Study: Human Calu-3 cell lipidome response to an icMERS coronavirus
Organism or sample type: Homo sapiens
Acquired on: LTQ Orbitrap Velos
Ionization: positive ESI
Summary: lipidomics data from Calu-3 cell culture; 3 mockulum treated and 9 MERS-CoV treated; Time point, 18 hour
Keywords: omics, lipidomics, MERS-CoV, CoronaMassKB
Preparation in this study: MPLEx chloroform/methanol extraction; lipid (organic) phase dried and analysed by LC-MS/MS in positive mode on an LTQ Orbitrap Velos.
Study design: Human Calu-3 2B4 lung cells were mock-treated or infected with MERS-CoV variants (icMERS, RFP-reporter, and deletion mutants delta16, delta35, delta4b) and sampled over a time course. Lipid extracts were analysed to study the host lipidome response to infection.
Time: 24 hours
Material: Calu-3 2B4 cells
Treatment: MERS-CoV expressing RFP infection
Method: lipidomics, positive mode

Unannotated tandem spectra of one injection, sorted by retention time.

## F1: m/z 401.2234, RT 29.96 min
strong (>30%): 345.1743
medium (5-30%): 311.3265 346.1613 355.3427 383.2540
weak (<5%): 193.1013 217.1348 269.2404 271.2680 289.0790 312.3179 329.2621 341.4103 356.6649 359.2762 365.3708 384.2596

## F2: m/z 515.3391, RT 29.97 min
strong (>30%): 347.1392 403.2021 441.2546 459.2651
medium (5-30%): 291.0767 385.1918
weak (<5%): 109.1021 120.8457 310.2750 377.0147 402.7203

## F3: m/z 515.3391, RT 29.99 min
strong (>30%): 459.3239
medium (5-30%): 441.3581 497.3558
weak (<5%): 371.8055 430.0179 430.9117 455.0246 460.0995 498.3683

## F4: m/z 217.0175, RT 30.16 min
strong (>30%): 155.0773 157.0468 173.0180 199.1075
medium (5-30%): 111.0878 129.9969 158.9178 175.1321 175.9803 189.1675
weak (<5%): 71.0878 97.0522 127.1101 129.1133 133.0828 214.1606

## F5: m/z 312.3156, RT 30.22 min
strong (>30%): 277.3004 295.3146
medium (5-30%): 294.3166
weak (<5%): 199.1985 214.2444 228.2812 242.2307 256.2483 275.2675 276.3029

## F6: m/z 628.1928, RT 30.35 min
strong (>30%): 222.9305 371.0641 445.1093 593.1979 610.4830 611.4645
medium (5-30%): 206.9682 341.3332 342.3283 355.0781 374.2467 389.0490 442.0006 458.9341 477.3351 488.7922 528.3032 543.1962 565.4608 566.2632 567.5622 572.4512 577.1281 582.3159 592.2128 601.5743 606.5836 609.4665

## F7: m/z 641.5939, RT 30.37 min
strong (>30%): 283.2565 331.9377 355.6659 557.1837 582.4421 606.4102 623.5065 624.4564
medium (5-30%): 184.1177 239.1896 247.2599 254.9900 280.2148 311.1733 357.2599 398.4178 418.2737 465.3928 500.6760 511.4224 547.4207 581.3854 584.4940 585.5427 594.4890 596.3657 627.3062 631.8942

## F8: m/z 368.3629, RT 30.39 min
strong (>30%): 340.3857 350.3753
medium (5-30%): 327.1688 351.2730
weak (<5%): 123.0866 140.0458 207.1615 235.2029 281.1956 284.3228 287.0659 293.3277 294.3190 307.2881 309.3061 313.2988 315.3542

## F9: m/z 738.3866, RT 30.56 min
strong (>30%): 548.3739 695.4035
medium (5-30%): 472.5565 653.2159 679.4725 680.4703 694.4054 720.6061 721.3625
weak (<5%): 229.1874 332.1622 429.3560 454.2960 545.6261 575.4810 577.0469 592.2801 598.0675 617.9984 637.4261 640.6526 657.5134 664.6729 678.4816 696.2888 703.0721 719.7274 729.9309

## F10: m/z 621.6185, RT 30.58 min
strong (>30%): 310.2451 311.2829 312.3268
medium (5-30%): 536.2439 561.4427 603.4438 604.4180
weak (<5%): 279.0306 293.2932 295.3625 340.1096 476.3795 523.9661 531.4136 537.3587 547.6476 559.6862 564.5003 565.3757 578.4079 585.2987 586.5567 605.3660 613.1388 613.9047

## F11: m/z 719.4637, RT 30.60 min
strong (>30%): 702.3931
medium (5-30%): 533.3030 646.4733 701.0503
weak (<5%): 184.0173 191.0630 192.0872 505.4819 534.2526 634.3762 638.0336 645.5185

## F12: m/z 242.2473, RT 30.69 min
strong (>30%): 224.1497 225.1466
medium (5-30%): 100.1204 130.1288 133.0815 136.0978 140.0912 156.0259 163.0701 169.1374 172.1613 173.1487 182.2292 183.1982 187.1606 196.1279 201.0028 206.1789 215.1063
weak (<5%): 79.0691 109.0771 109.9357 157.0636 167.9966 185.1373 201.8875 214.2485 222.1602

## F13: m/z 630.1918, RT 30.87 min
strong (>30%): 373.1153 545.0323 595.2559 611.4504 612.5585 613.3909
medium (5-30%): 222.9584 224.0909 306.3819 311.1739 323.9951 355.2427 357.1315 371.1347 372.0690 387.3728 440.3685 446.5138 447.2359 454.3518 460.4241 508.4018 545.8716 552.5812 570.7109 571.5744 572.4802 588.3514

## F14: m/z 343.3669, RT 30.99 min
strong (>30%): 293.2548 311.2582 325.2900
medium (5-30%): 95.1306 163.0768 175.1209 179.2176 186.8905 201.1160 215.2245 221.2202 227.1740 229.1492 233.1423 255.1142 267.1359 269.2158 273.2195 283.2229 287.2256 296.9497 301.2520 312.3083 315.3885 326.3133
weak (<5%): 105.0982 165.1214 209.1336

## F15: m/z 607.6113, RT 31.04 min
strong (>30%): 298.2929 310.3760 323.2667 551.4017
medium (5-30%): 184.0181 329.3388 363.4267 379.2345 403.3460 413.3004 492.3608 519.3344 522.7224 523.3260 545.8027 547.1728 548.3890 549.5789 552.2602 562.7895 563.6411 571.3351 589.4712 590.5734 591.5273
weak (<5%): 321.2481 471.5095 550.4463

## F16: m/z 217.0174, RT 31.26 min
strong (>30%): 155.0347 157.0851 173.0745 199.1105
medium (5-30%): 111.0613 153.0857 161.1533 175.1202 189.1914 215.1762
weak (<5%): 95.0491 121.1041 125.0599 127.0975 129.0377 130.0384 133.1028 133.8667 147.0186 157.9431

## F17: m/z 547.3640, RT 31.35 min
strong (>30%): 529.4446 530.4802
medium (5-30%): 164.9852 263.0199 391.3430 401.3521 441.3444 449.4319 471.4320 475.3775 484.5577 487.5006 488.3605 489.4817
weak (<5%): 124.1074 265.3130 307.3165 353.3578 371.3528 387.2114 415.9243 429.4701 433.3801 442.3950 461.3472 494.3743 503.6145 512.3387

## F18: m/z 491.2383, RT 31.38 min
strong (>30%): 224.9785 489.2231 491.2384
medium (5-30%): 184.9851 208.9836 223.9776 378.1897 379.1924 487.2071
weak (<5%): 142.9380 164.9203 169.0264 206.9763 207.9755 210.1848 329.2402

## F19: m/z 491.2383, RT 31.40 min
strong (>30%): 431.3567 435.2737 473.5062 489.2658
medium (5-30%): 164.8812 169.0370 184.9491 206.9577 210.2113 329.3318 378.3618 379.2423 403.0991 417.4386 433.2993 434.3751 445.4238 474.5394 488.3231
weak (<5%): 227.2380 407.3456 428.3741 429.5144 446.2815 449.4482 455.5099 463.5536 472.7797

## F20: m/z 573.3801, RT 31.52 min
strong (>30%): 513.3723 515.3619 555.3999 556.5323
medium (5-30%): 217.0420 267.1001 289.0414 411.0080 420.1691 432.3589 441.3253 456.4055 469.4050 479.5078 485.2921 495.3708 510.5418 514.3698 517.4318 528.4398 529.4782 537.3469 538.3574 541.4136 554.6378 557.5452 564.0016 564.8428

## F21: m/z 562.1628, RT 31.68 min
strong (>30%): 361.3838 516.4830 517.3962 544.4916
medium (5-30%): 362.3224 405.4497 421.5025 499.5850 527.4694 543.5697 545.5496
weak (<5%): 270.2933 296.8739 318.2025 386.2134 453.2069 462.6786 463.7107 488.2334 498.3701 501.7662 504.2855 509.6560 515.4598 518.4462 526.6023 530.5062 553.0934

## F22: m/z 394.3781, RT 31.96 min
strong (>30%): 376.3242 377.3087
medium (5-30%): 336.3683 348.2913 350.2578 359.3500 366.3269
weak (<5%): 92.9060 109.0216 111.0518 139.0529 140.9735 151.0147 220.0627 228.1826 292.3115 296.2264 305.3442 307.1176 317.2989 332.3517 335.2079 341.3678 349.1353 352.6710 358.2624 361.1074 365.1664

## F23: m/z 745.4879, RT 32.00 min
strong (>30%): 184.0733 219.1737
medium (5-30%): 104.0283 117.0690 163.1103 185.0768 193.1009 224.7904 230.0938 271.0825 327.3817 472.7238 580.8580 717.5025 734.4507 745.4865

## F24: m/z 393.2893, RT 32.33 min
strong (>30%): 113.0339 148.9248 149.9330 150.9597 280.1458 281.1142 375.3573
medium (5-30%): 114.0147 166.9621 168.0290 169.0078 261.2360 262.1907 263.1316 279.1377 335.4178 376.2580
weak (<5%): 72.0359 115.0832 139.0972 164.9341 223.1797 234.0994 337.3991 349.3047 351.4188 357.3970 384.7068

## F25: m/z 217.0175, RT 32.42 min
strong (>30%): 155.0524 157.1219 172.9664 199.1481
medium (5-30%): 111.0925 128.9682 129.9320 135.0855 145.0928 149.0604 156.1708 157.9706 159.1731 175.1219 189.1531
weak (<5%): 98.0196 115.0224 121.0159 133.0345 140.0852 147.1149 161.1226 176.1139

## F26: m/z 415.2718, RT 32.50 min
strong (>30%): 302.1438 415.2714
medium (5-30%): 189.0153 301.1403 303.1461
weak (<5%): 135.8437 171.0048 172.0086 190.0191 191.0208

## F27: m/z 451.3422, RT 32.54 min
strong (>30%): 433.4928
medium (5-30%): 109.1318 197.1802 252.1202 293.2668 301.2714 305.2682 333.1960 365.9832 367.0937 377.4510 391.3516 392.3025 393.7140 395.2795 405.3826 434.3225 442.7198
weak (<5%): 119.0453 207.1216 223.0560 269.1375 347.3533 350.1119 381.3781 389.4403 401.3182 407.6921

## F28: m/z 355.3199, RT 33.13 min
strong (>30%): 283.2460 337.4051 355.3242
medium (5-30%): 265.3087 267.1493 271.1432 295.2462 326.9142 338.3120
weak (<5%): 166.9104 182.9775 189.2292 192.9870 242.2398 253.2666 263.2414 270.1112 281.2255 283.9772 285.0312 293.2613 294.3367 296.2531 299.1495 310.3722 311.1682 319.3723 324.3526

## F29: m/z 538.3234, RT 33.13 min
strong (>30%): 104.1066 538.3234
medium (5-30%): 167.9795 477.2709
weak (<5%): 113.9107 124.0517 128.9536 184.0728 244.2399 246.1254 281.0503 283.0474 301.0582 329.3212 375.3465 385.9680 393.8588 417.0341 495.2799

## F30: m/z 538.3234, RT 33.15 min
strong (>30%): 477.4198 520.5651 521.2670
medium (5-30%): 167.9471 478.4117 505.0712
weak (<5%): 283.0030 366.2316 452.8665 479.2808 494.6693 502.1103 503.4287 506.2465 522.1125
